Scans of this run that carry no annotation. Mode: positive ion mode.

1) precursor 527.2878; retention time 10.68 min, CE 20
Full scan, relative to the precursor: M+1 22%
{55.0508,10; 57.0710,11; 61.0386,100; 79.0537,11; 105.0683,10; 113.0276,9; 125.0108,10; 129.0659,8; 133.0963,14; 135.1131,10; 147.0779,10; 159.0253,8; 171.1134,11; 173.1306,25; 199.1446,15; 209.1118,10; 255.2066,78; 273.2157,83; 274.2166,20; 291.2206,8; 349.2537,8; 431.2347,10}

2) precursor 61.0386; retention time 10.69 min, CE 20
{47.0024,100; 56.0933,100; 56.2889,100}

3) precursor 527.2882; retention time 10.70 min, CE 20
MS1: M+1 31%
{61.0386,100; 71.0673,3; 131.0808,3; 145.0986,7; 146.1006,5; 149.1301,3; 159.1112,6; 161.1284,3; 173.1297,3; 177.0380,3; 185.1314,4; 199.1445,7; 213.1555,3; 215.1750,20; 255.2063,52; 256.2095,8; 273.2168,37; 274.2203,8; 291.2263,18; 292.2287,8; 301.0687,4; 431.2364,16}

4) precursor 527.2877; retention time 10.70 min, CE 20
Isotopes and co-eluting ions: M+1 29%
{44.0124,4; 61.0387,100; 131.0823,4; 133.1002,5; 141.0161,8; 145.0981,3; 147.1146,3; 159.1130,7; 199.1469,3; 215.1765,14; 237.0673,3; 255.2077,47; 256.2104,6; 273.2167,31; 274.2219,3; 291.2273,22; 292.2287,5; 351.2661,3; 352.1806,4; 431.2360,13; 432.2365,4; 449.2396,4}

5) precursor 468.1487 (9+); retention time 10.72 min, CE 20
{45.0325,5; 131.0831,3; 133.0994,7; 135.1156,3; 145.0980,4; 147.1146,4; 159.1148,3; 161.1295,5; 173.1294,3; 187.1464,4; 200.1503,3; 213.1597,3; 215.1760,14; 255.2065,45; 256.2099,12; 273.2166,28; 274.2205,6; 291.1157,100; 291.2301,2; 292.1184,19; 293.1211,4; 387.2111,3}

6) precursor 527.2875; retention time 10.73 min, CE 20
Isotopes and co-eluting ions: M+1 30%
{61.0385,100; 62.0351,3; 131.0840,3; 135.1140,3; 141.0163,8; 145.0989,6; 147.1147,8; 159.1147,5; 161.1305,3; 173.1299,3; 199.1452,4; 213.1616,3; 215.1756,7; 237.0698,3; 255.2066,42; 256.2105,10; 273.2162,39; 274.2202,9; 291.2280,19; 292.2317,9; 351.2631,3; 431.2362,11}

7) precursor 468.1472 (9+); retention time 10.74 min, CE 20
{45.0321,4; 105.0688,4; 119.0832,5; 128.0593,5; 131.0822,3; 133.0989,9; 135.1144,5; 147.1148,8; 159.1154,9; 161.1295,4; 173.1282,7; 199.1439,4; 200.1489,4; 215.1760,10; 255.2068,58; 256.2111,12; 273.2172,45; 274.2203,9; 291.1156,100; 291.2253,6; 292.1204,25; 468.1464,4}

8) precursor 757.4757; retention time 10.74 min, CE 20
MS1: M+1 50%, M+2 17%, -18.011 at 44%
{119.0881,4; 124.9969,5; 147.1145,5; 173.1292,4; 184.0703,100; 191.1379,3; 199.1462,5; 215.1781,6; 255.2060,48; 256.2100,16; 273.2164,48; 274.2244,4; 291.2278,30; 292.2318,12; 431.2356,31; 432.2397,3; 449.2470,6; 450.2471,4; 467.2549,6; 581.4460,6; 583.4548,4; 739.4592,3}

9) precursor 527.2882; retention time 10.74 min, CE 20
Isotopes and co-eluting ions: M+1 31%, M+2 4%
{44.0124,3; 45.0320,3; 61.0385,100; 119.0834,3; 133.0986,4; 141.0160,7; 145.0984,6; 147.1143,5; 159.1154,9; 161.1283,4; 173.1297,4; 199.1444,3; 213.1605,4; 215.1771,4; 255.2067,40; 256.2101,8; 273.2165,33; 274.2198,9; 291.2267,22; 292.2308,5; 351.2581,4; 431.2370,6}

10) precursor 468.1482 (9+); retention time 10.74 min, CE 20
{45.0333,4; 91.0518,4; 105.0660,3; 107.0822,4; 133.0986,5; 135.1140,6; 145.0989,4; 147.1153,5; 161.1301,7; 173.1302,3; 175.1460,3; 199.1447,8; 213.1608,4; 215.1757,21; 255.2066,44; 256.2106,12; 273.2167,31; 274.2198,7; 291.1157,100; 291.2264,10; 292.1188,13; 293.1212,5}

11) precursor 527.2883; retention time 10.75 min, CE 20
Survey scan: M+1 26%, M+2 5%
{44.0124,3; 61.0386,100; 62.0592,6; 133.0963,2; 145.0990,3; 147.1133,6; 159.1136,2; 173.1297,6; 174.1304,2; 175.1444,3; 177.0383,2; 199.1435,7; 215.1756,10; 219.0565,3; 237.0661,2; 255.2067,42; 256.2112,5; 273.2166,38; 274.2203,4; 291.2277,24; 431.2366,10; 432.2389,6}

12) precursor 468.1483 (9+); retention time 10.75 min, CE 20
{105.0670,4; 119.0837,4; 121.0987,6; 131.0816,3; 133.0995,3; 135.1149,6; 145.0993,4; 147.1141,7; 159.1144,7; 173.1293,4; 187.1460,3; 199.1449,6; 213.1614,4; 215.1764,7; 255.2065,36; 256.2105,16; 273.2166,27; 274.2203,9; 291.1153,100; 291.2304,4; 292.1189,21; 293.1210,4}

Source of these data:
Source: Homo sapiens
MS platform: Bruker TIMS tof MS
Preparation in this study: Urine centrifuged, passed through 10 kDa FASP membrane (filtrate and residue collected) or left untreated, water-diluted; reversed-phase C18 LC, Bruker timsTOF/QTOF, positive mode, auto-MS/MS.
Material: urine
Extract: untreated raw urine
Sample: factor: Metabolite peak Area; sample source: Urine; chromatography: Reversed phase; Bruker Intensity Solo 1.8 C18-2 (2.1 × 100 mm 1.8 μm 90 Å)
Data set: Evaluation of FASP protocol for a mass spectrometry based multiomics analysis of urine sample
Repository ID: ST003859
